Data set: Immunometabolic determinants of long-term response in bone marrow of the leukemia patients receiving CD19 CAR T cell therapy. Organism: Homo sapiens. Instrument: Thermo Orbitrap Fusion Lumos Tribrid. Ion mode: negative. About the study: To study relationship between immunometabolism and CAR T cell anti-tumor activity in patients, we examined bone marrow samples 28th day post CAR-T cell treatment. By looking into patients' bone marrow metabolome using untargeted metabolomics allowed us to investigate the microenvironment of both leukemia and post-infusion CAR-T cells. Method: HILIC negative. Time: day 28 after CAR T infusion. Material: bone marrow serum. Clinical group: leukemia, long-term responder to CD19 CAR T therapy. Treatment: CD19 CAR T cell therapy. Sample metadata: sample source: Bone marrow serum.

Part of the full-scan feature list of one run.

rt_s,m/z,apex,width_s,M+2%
551,256.0939,1.8e5,2,-
551,236.1054,1.7e5,10,-
551,221.1547,1.5e5,11,-
551,242.1762,1.3e5,9,-
551,378.0896,8.9e4,3,-
551,247.0936,1.7e5,2,-
552,233.0779,5.3e5,3,-
552,187.1201,3.3e5,3,-
552,255.0600,1.3e5,3,-
552,293.1759,8.2e5,10,-
552,96.9696,7.1e5,14,-
552,172.9579,7.1e5,9,-
552,78.9590,3.8e5,14,-
552,196.9943,2.9e5,9,-
552,232.9247,2.4e5,3,-
552,154.9474,1.8e5,9,-
552,178.9727,1.8e5,9,-
552,174.9539,1.1e5,3,-
552,309.1709,1.1e5,10,-
552,355.0884,1.1e5,3,-
552,156.9975,9.8e4,11,-
552,282.0708,8.2e4,2,-
552,256.9611,7.9e4,4,-
552,337.0642,7.8e4,2,-
553,263.9398,1.0e5,10,-
553,333.0594,5.5e5,2,-
554,280.0431,4.5e5,3,7
554,244.1302,8.6e4,3,-
554,114.9330,6.9e5,2,-
554,103.0401,4.1e5,76,-
554,600.1241,2.1e5,2,-
554,201.0517,1.1e5,3,-
555,113.9365,1.9e5,2,-
556,260.0887,1.0e6,3,-
556,203.0673,8.6e5,2,-
556,255.1076,1.2e5,3,-
556,233.0779,5.5e5,2,-
556,236.0234,1.9e5,2,-
556,228.0626,1.8e5,2,-
557,302.0519,5.3e5,2,-
557,320.0624,5.3e5,2,-
557,227.1014,3.3e5,2,-
557,265.0476,2.9e5,2,-
557,293.0538,1.8e5,2,-
557,240.0514,1.3e5,2,-
557,146.0953,8.1e4,3,-
557,369.0393,3.1e5,3,-
557,114.0275,2.7e5,3,-
558,111.0088,6.4e5,5,-
558,196.9761,4.8e5,2,-
558,194.0386,2.2e5,5,-
558,173.0092,1.6e5,5,-
558,79.9573,5.3e5,3,-
558,97.9593,4.6e5,3,-
558,195.9268,3.4e5,2,-
558,176.9170,3.1e5,2,-
558,252.9149,2.7e5,2,-
558,158.9392,1.9e5,3,-
558,88.9881,1.9e5,5,-
558,155.0017,1.3e5,2,-
558,176.9337,1.3e5,2,-
558,118.9986,1.2e5,4,-
558,292.8953,1.1e5,2,-
558,175.9370,1.1e5,2,-
558,265.9195,1.1e5,3,-
559,113.0213,2.3e5,5,-
559,314.8771,1.2e5,3,-
559,330.8420,9.2e4,3,-
560,336.8589,3.5e5,2,-
560,114.0276,3.0e5,2,-
560,218.9052,1.8e5,4,-
560,209.0302,1.0e5,7,-
560,112.0151,8.0e4,7,-
560,275.0885,1.1e6,2,-
560,189.0518,5.9e5,3,-
560,146.1016,4.1e5,3,-
560,283.1048,2.4e5,3,-
560,293.0450,2.1e5,2,-
560,238.8915,2.1e5,4,-
560,246.0732,1.3e5,6,-
560,332.1101,1.0e5,3,-
560,178.9633,9.2e4,8,-
560,293.0539,8.7e4,3,-
560,358.8408,8.7e4,4,-
560,219.0622,7.5e4,2,-
561,132.0302,5.1e5,6,-
561,75.0087,3.8e5,301,-
561,253.0322,3.6e5,3,8
561,132.0859,3.5e5,5,-
561,251.0320,2.2e5,4,-
561,260.8732,1.9e5,4,-
561,145.0619,1.0e5,5,-
561,287.0296,9.5e4,4,-
561,261.0728,4.9e5,3,-
561,227.1014,3.7e5,5,-
561,146.0458,3.2e5,5,-
561,243.0622,2.9e5,2,-
561,195.0503,2.4e5,12,-
561,471.1615,1.9e5,3,-
561,299.1701,1.7e5,4,-
561,273.0139,1.1e5,4,-
561,319.0633,1.1e5,4,-
561,318.0943,8.4e4,2,-
561,265.0570,7.7e4,5,-
562,213.0856,5.5e5,5,-
562,119.0170,2.5e5,41,-
562,285.1544,1.4e5,4,-
562,305.0475,1.3e5,4,-
562,117.0557,1.0e5,179,-
562,145.0506,9.6e4,27,-
562,179.0382,9.6e4,44,-
562,289.0718,7.8e4,5,-
562,238.9009,7.3e4,5,-
562,302.1471,2.2e5,2,-
562,200.9451,1.7e5,5,-
562,236.1055,1.0e5,28,-
562,251.0414,9.3e4,4,-
562,295.0888,7.2e4,4,-
562,324.1291,7.1e4,2,-
563,166.9837,1.0e5,20,-
563,182.0320,1.0e5,20,-
563,96.9696,6.2e5,27,-
563,274.1409,6.0e5,3,-
563,296.1228,1.8e5,3,-
563,247.0572,1.5e5,3,-
563,229.0467,1.3e5,3,-
563,128.0353,1.3e5,6,-
563,353.0596,1.1e5,3,-
564,260.1251,1.6e5,3,-
564,282.1072,7.0e4,3,-
564,360.1163,7.2e4,2,-
565,318.0201,5.0e5,3,8
565,175.0183,1.3e5,3,-
566,120.0124,6.6e5,4,4
566,358.9659,2.5e5,3,-
566,380.9477,1.5e5,4,-
566,501.0226,1.5e5,3,-
566,336.9846,1.4e5,5,-
566,151.9845,1.3e5,4,-
566,74.0069,1.1e5,4,-
566,523.0049,1.3e5,3,18
566,161.0932,7.4e4,4,-
566,544.9870,7.1e4,4,-
567,343.0017,3.6e5,6,-
567,358.9760,1.5e5,5,-
568,380.9578,1.7e5,6,-
569,341.9662,9.2e4,17,-
569,368.0592,1.1e6,3,9
569,390.0413,3.0e5,3,-
569,412.0234,1.2e5,3,-
571,425.0810,5.3e5,3,9
571,447.0630,2.1e5,3,-
571,469.0451,9.0e4,3,-
574,210.9314,7.6e4,12,-
574,173.9575,7.1e4,15,-
574,172.9579,7.7e5,15,-
574,231.9786,2.4e5,55,-
574,208.9346,1.8e5,13,-
574,154.9474,1.8e5,14,-
574,174.9541,8.4e4,20,-
575,196.9943,1.2e5,23,-
575,194.9887,1.0e5,20,-
575,232.9247,2.9e5,14,-
575,178.9727,1.7e5,20,-
576,223.0200,1.1e5,20,-
576,299.0299,1.0e5,17,-
576,141.0218,8.8e4,66,-
577,295.0048,9.3e4,16,-
577,171.0275,9.1e4,19,-
577,323.1461,7.2e4,3,-
578,254.9607,8.1e4,18,-
579,299.0062,1.0e5,19,-
579,282.9578,8.2e4,18,-
579,217.0267,8.1e4,17,-
584,132.9963,8.9e4,8,-
587,238.9814,1.0e5,18,-
588,313.0270,2.3e5,7,22
588,277.0354,8.7e4,19,-
588,303.0226,6.5e5,11,27
588,485.0496,5.9e5,6,-
588,486.0511,3.2e5,6,-
588,318.9831,3.1e5,8,22
588,487.0482,2.8e5,5,14
588,374.9876,2.7e5,13,51
588,460.9951,2.5e5,7,-
588,397.0094,2.2e5,6,24
588,329.0219,2.2e5,6,27
588,336.9938,2.0e5,8,-
588,184.0103,1.9e5,10,-
588,425.0410,1.8e5,10,33
588,187.0100,1.8e5,10,-
588,231.0362,1.5e5,16,-
588,285.9895,1.5e5,17,-
588,445.0346,1.4e5,8,54
588,461.9965,1.4e5,8,-
588,403.0408,1.4e5,7,31
588,301.0268,1.3e5,7,-
588,462.9930,1.1e5,8,-
588,171.0151,1.1e5,12,-
588,320.9720,1.0e5,13,30
